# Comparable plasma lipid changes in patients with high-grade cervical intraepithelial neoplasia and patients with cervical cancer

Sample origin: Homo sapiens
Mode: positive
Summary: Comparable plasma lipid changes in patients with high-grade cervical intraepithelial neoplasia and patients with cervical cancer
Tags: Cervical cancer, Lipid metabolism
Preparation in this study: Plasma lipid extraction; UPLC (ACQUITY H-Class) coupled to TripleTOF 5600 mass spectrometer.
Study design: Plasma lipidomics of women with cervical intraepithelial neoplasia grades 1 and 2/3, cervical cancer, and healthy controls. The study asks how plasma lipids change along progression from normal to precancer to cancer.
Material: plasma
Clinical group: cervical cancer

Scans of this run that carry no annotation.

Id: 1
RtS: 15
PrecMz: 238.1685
x: [196.918,196.914,84.081,84.077,84.088,196.141,154.081,196.107]
relInt: [100.00,70.59,58.83,29.41,29.41,29.41,20.59,20.59]

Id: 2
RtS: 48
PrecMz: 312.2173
x: [312.216,263.238,295.257,245.227,263.224,295.269,151.117]
relInt: [100.00,40.20,40.20,30.39,30.39,30.39,19.61]

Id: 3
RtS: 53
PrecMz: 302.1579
x: [302.156,88.113,172.944,242.129,242.906,242.974,243.098,243.188,244.152,253.217,257.228]
relInt: [100.00,16.38,16.38,16.38,16.38,16.38,16.38,16.38,16.38,16.38,16.38]

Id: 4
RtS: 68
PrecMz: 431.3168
x: [431.323,431.312,395.295,413.302,297.215,59.064,59.069,189.170,227.148,233.190,275.237,297.132,302.890,343.019,346.824,369.884,372.165]
relInt: [100.00,78.86,21.13,21.13,10.31,5.15,5.15,5.15,5.15,5.15,5.15,5.15,5.15,5.15,5.15,5.15,5.15]

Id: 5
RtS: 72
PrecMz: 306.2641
x: [306.265,289.238,145.121,289.242,289.233,289.226,73.066]
relInt: [100.00,65.82,60.65,56.41,52.14,35.04,26.48]

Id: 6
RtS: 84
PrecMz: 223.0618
x: [207.029,207.033,223.061,149.023,177.050,55.061]
relInt: [100.00,54.30,54.30,20.81,12.66,4.08]

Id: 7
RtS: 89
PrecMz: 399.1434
x: [399.148,399.142,59.062,59.067,59.071,299.155,338.976]
relInt: [100.00,45.34,31.57,31.57,8.89,8.89,8.89]

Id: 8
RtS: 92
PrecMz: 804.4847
x: [804.474,804.486,742.769,769.462]
relInt: [100.00,75.51,9.80,9.80]

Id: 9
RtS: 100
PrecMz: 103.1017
x: [103.100,60.049,60.045,61.050,61.065,60.083,61.041,61.054,61.086]
relInt: [100.00,40.15,24.42,24.42,24.42,15.75,15.75,15.75,15.75]

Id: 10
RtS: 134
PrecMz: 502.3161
x: [361.273,361.262,361.278,502.315,485.352,485.333]
relInt: [100.00,59.81,50.00,50.00,30.40,19.60]

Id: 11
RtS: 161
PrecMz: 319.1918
x: [319.196,319.189,89.066,172.092,259.029,260.028,260.133,277.170,299.979,300.910]
relInt: [100.00,65.43,3.76,3.76,3.76,3.76,3.76,3.76,3.76,3.76]

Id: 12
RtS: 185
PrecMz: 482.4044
x: [482.402,482.412,465.373,465.364,465.382,465.391,283.170]
relInt: [100.00,82.22,35.08,29.31,29.31,23.56,17.82]

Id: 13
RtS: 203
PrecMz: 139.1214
x: [139.122,139.117,97.076,97.073,97.083,97.994,55.068,82.999,97.989,110.082,111.082]
relInt: [100.00,42.26,21.13,15.98,10.31,10.31,5.15,5.15,5.15,5.15,5.15]

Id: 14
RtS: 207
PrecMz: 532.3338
x: [532.337,473.273,104.104,329.222,369.100,381.198,423.394,427.203,449.242,473.254,473.303,488.216,488.294]
relInt: [100.00,10.87,5.44,5.44,5.44,5.44,5.44,5.44,5.44,5.44,5.44,5.44,5.44]

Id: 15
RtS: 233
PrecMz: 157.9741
x: [98.975,98.978,157.974,97.998,54.988]
relInt: [100.00,81.27,18.30,14.78,7.04]

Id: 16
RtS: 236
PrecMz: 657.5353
x: [657.536,104.118]
relInt: [100.00,6.14]

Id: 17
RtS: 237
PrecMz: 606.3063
x: [606.304,606.315,606.297,546.343,554.360,604.490,104.105]
relInt: [100.00,66.30,55.41,33.69,21.74,21.74,10.87]

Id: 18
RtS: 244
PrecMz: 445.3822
x: [445.381,59.063,59.073,341.008,429.065,429.088,429.112]
relInt: [100.00,45.11,15.20,15.20,9.80,9.80,9.80]

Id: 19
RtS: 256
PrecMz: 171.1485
x: [171.150,72.045,72.054,89.070,53.017]
relInt: [100.00,5.88,5.88,5.88,2.94]

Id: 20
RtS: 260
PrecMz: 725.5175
x: [725.523,725.515,725.507,716.993]
relInt: [100.00,72.46,68.21,7.75]

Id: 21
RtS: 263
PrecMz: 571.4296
x: [571.426,571.433,562.907,569.648,527.217]
relInt: [100.00,85.53,13.44,10.16,6.56]

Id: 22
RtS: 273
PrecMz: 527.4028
x: [527.402,518.890,518.906,518.874,518.884,133.083,392.735,510.380]
relInt: [100.00,18.25,14.09,10.12,10.12,3.97,3.97,3.97]

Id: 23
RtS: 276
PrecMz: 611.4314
x: [611.434,356.066,355.080,418.368,558.371]
relInt: [100.00,40.19,19.61,19.61,19.61]

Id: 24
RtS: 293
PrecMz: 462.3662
x: [445.117,445.111,429.089,429.084,445.138,429.098,445.096,462.364,429.066,453.839]
relInt: [100.00,93.47,39.87,33.35,33.35,26.80,26.80,20.27,13.07,13.07]

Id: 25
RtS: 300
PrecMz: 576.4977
x: [576.501,576.491,279.232,279.223,559.453,559.470,559.486]
relInt: [100.00,73.73,37.11,31.45,26.29,21.13,21.13]

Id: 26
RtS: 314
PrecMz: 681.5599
x: [681.561,681.554,167.033]
relInt: [100.00,61.65,7.52]

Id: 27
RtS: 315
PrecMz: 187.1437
x: [88.019,128.085,127.957,145.098,60.088,71.054,104.987,105.029,105.048,119.086,126.955]
relInt: [100.00,100.00,64.53,64.53,32.26,32.26,32.26,32.26,32.26,32.26,32.26]

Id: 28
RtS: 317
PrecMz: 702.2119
x: [702.212,315.089,371.094,429.093,445.121,667.189]
relInt: [100.00,15.20,15.20,15.20,15.20,9.80]

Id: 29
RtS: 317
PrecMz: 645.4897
x: [645.483,645.493,601.843,89.060,583.831,583.906,592.840]
relInt: [100.00,68.55,10.31,5.15,5.15,5.15,5.15]

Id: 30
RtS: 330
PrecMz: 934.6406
x: [934.634,934.647,749.429,805.515,861.542,127.044,128.092,802.939,810.753,810.966,811.107,818.289,818.807,822.093,828.787,830.752,841.444]
relInt: [100.00,77.00,7.66,7.66,7.66,3.83,3.83,3.83,3.83,3.83,3.83,3.83,3.83,3.83,3.83,3.83,3.83]

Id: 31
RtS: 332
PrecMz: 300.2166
x: [283.181,283.171,283.164,300.215,214.952,89.059,133.079,177.108,221.140,240.984]
relInt: [100.00,88.57,38.60,22.28,16.85,10.87,10.87,10.87,10.87,10.87]

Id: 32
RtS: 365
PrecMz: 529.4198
x: [529.418,59.062,59.071,471.100,442.355]
relInt: [100.00,31.57,13.78,8.89,4.45]

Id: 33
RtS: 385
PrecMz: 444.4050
x: [427.365,427.391,427.377,427.382,444.402,185.115,444.408,427.397,185.107,315.257,297.246,315.244]
relInt: [100.00,83.35,79.25,75.20,45.53,41.46,41.46,37.40,16.66,16.66,12.60,12.60]

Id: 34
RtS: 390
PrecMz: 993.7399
x: [993.731,993.745,993.754,592.482,485.400]
relInt: [100.00,79.39,62.89,10.31,5.15]

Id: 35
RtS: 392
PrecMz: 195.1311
x: [195.129,89.058,133.089,107.075,163.038,80.017,82.068,111.092]
relInt: [100.00,57.74,43.66,28.17,28.17,14.08,14.08,14.08]

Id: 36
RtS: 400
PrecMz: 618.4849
x: [618.476,618.493,618.486,418.165,419.206,514.029,514.807,514.997,530.896,557.029,558.140,558.190,559.352,559.910,574.788,574.829]
relInt: [100.00,63.09,59.13,3.58,3.58,3.58,3.58,3.58,3.58,3.58,3.58,3.58,3.58,3.58,3.58,3.58]

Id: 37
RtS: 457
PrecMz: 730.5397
x: [730.534,730.550,184.088]
relInt: [100.00,54.83,4.39]

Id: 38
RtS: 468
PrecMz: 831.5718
x: [831.570,831.583,184.072]
relInt: [100.00,68.16,3.08]

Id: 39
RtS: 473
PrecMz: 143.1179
x: [143.120,143.115,84.081,84.083,59.065,84.077,101.105,83.000,101.007,102.093]
relInt: [100.00,89.70,21.13,21.13,15.98,15.98,15.98,10.31,10.31,10.31]

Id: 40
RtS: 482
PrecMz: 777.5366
x: [777.548,777.532,757.526,757.546,757.554]
relInt: [100.00,94.87,17.71,17.71,17.71]

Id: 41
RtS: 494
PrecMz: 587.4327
x: [587.434,587.441,531.400,100.084,263.117,309.136,337.279,458.790,475.302,484.346,492.222,525.159,525.972,527.129,528.343]
relInt: [100.00,66.85,10.87,5.44,5.44,5.44,5.44,5.44,5.44,5.44,5.44,5.44,5.44,5.44,5.44]

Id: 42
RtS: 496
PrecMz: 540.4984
x: [540.503,283.044]
relInt: [100.00,11.49]

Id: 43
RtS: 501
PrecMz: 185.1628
x: [185.165,84.084,185.159,81.041,55.059]
relInt: [100.00,55.43,55.43,21.73,10.87]

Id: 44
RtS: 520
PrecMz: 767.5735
x: [767.584,767.565,767.572,146.975,631.480,643.989,647.008,661.736,705.840,707.162,707.451]
relInt: [100.00,73.24,50.00,4.39,4.39,4.39,4.39,4.39,4.39,4.39,4.39]

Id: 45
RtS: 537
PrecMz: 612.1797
x: [612.174,612.184,579.125,595.505,135.107]
relInt: [100.00,90.19,9.80,9.80,4.90]

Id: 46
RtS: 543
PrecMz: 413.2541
x: [413.254,59.066,278.913,301.135,308.883,311.259,312.197,330.140,330.194,331.165,355.210,355.237]
relInt: [100.00,7.52,7.52,7.52,7.52,7.52,7.52,7.52,7.52,7.52,7.52,7.52]

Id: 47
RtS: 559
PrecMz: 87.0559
x: [87.057,87.053,87.060,59.048,59.065,69.042,71.070]
relInt: [100.00,46.66,36.74,3.20,3.20,3.20,3.20]

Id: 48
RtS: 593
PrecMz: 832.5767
x: [832.581,832.569,774.595]
relInt: [100.00,77.44,5.14]

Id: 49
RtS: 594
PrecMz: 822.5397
x: [822.546,822.534,822.559,822.587,822.595,822.575,822.611,822.522,822.603,822.510,822.619,822.465,822.490,822.405,822.648,822.781]
relInt: [100.00,91.94,79.44,67.48,64.45,55.81,53.08,50.00,50.00,43.60,38.06,14.44,11.39,5.83,5.83,5.55]

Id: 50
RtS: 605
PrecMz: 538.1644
x: [538.160,538.167,281.050,283.046,521.125,282.046,415.039,505.101,59.070,223.059,536.477]
relInt: [100.00,56.05,12.06,12.06,12.06,7.78,7.78,7.78,3.89,3.89,3.89]

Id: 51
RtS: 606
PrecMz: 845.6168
x: [845.621,845.613,787.591,184.082,773.562,787.575]
relInt: [100.00,64.31,7.91,5.10,5.10,5.10]

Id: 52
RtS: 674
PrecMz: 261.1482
x: [200.969,98.981,113.059,114.066,131.081,157.047,158.997,172.942,176.016,176.053,178.964,188.157,201.077,201.106,201.976,202.064,244.123,244.224]
relInt: [100.00,50.00,50.00,50.00,50.00,50.00,50.00,50.00,50.00,50.00,50.00,50.00,50.00,50.00,50.00,50.00,50.00,50.00]

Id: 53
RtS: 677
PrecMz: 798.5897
x: [798.598,798.582,798.590,786.597,787.612,787.588,787.568,788.591]
relInt: [100.00,64.94,60.89,18.82,18.82,15.12,11.44,11.44]

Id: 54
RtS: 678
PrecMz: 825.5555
x: [825.548,825.557,825.573,825.565,825.536,825.593,825.585,825.520,825.613,825.605,825.508,825.658,825.626,825.471,825.666,826.048]
relInt: [100.00,92.24,77.69,65.62,51.03,36.45,36.23,21.18,19.59,17.09,14.12,7.52,7.06,4.78,4.56,4.56]

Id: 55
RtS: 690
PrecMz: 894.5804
x: [894.577,787.607,787.599,787.591,787.618,787.567,836.635]
relInt: [100.00,52.00,37.08,25.83,25.83,14.90,11.27]

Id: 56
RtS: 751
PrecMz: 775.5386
x: [775.543,775.532,773.122]
relInt: [100.00,55.08,4.37]

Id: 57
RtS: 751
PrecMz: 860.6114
x: [860.613,860.605,796.621,796.609]
relInt: [100.00,70.31,12.98,8.37]

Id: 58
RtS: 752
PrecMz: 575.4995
x: [575.500,575.493,575.506,59.061]
relInt: [100.00,57.71,52.59,5.15]

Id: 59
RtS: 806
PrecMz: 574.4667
x: [574.469,59.062,58.895,486.880,487.176,514.233,516.315,530.274,530.850]
relInt: [100.00,20.71,5.05,5.05,5.05,5.05,5.05,5.05,5.05]

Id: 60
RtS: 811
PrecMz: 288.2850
x: [271.264,271.257,271.253,213.160,71.086,77.028,144.066,160.053,165.123,271.292]
relInt: [100.00,80.36,30.39,19.60,9.80,9.80,9.80,9.80,9.80,9.80]

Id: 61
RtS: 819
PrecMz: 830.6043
x: [830.607,830.615,830.594,772.600,772.632,385.266]
relInt: [100.00,69.19,44.04,13.21,8.03,5.18]

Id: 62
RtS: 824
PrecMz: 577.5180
x: [577.514,59.064,227.113,487.132,517.239,518.213,519.301,519.839,540.069,546.775,555.788]
relInt: [100.00,6.99,6.99,6.99,6.99,6.99,6.99,6.99,6.99,6.99,6.99]

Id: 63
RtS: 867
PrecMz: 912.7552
x: [912.750,912.763,854.691,854.675,854.666,854.737]
relInt: [100.00,61.33,54.74,46.09,25.10,20.98]

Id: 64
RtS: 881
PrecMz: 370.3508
x: [370.353,370.347,220.215,329.242,70.076]
relInt: [100.00,90.67,8.89,8.89,4.44]

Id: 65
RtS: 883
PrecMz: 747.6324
x: [747.629,747.637,747.622,59.061]
relInt: [100.00,85.40,46.80,7.08]

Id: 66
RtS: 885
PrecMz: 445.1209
x: [59.063,445.120,59.069,429.087,429.102,59.075,341.007,341.028,428.382]
relInt: [100.00,59.79,40.19,30.40,30.40,19.61,19.61,19.61,19.61]

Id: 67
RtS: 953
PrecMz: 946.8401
x: [946.842,946.851,946.829,904.817]
relInt: [100.00,77.59,44.80,6.49]

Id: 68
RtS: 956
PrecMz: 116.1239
x: [74.099,72.085]
relInt: [100.00,5.99]

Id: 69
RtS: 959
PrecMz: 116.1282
x: [74.099,72.084]
relInt: [100.00,4.96]

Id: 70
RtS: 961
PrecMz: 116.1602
x: [74.099,72.084]
relInt: [100.00,4.51]

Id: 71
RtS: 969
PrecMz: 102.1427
x: [60.083,60.048,74.099,74.097,58.071,72.082]
relInt: [100.00,92.11,59.26,47.07,24.69,12.35]

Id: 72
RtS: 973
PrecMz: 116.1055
x: [74.098,72.082]
relInt: [100.00,5.57]

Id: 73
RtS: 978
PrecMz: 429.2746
x: [429.271,371.151,59.073]
relInt: [100.00,14.16,9.13]

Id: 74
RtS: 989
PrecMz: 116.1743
x: [74.099,72.083]
relInt: [100.00,4.66]
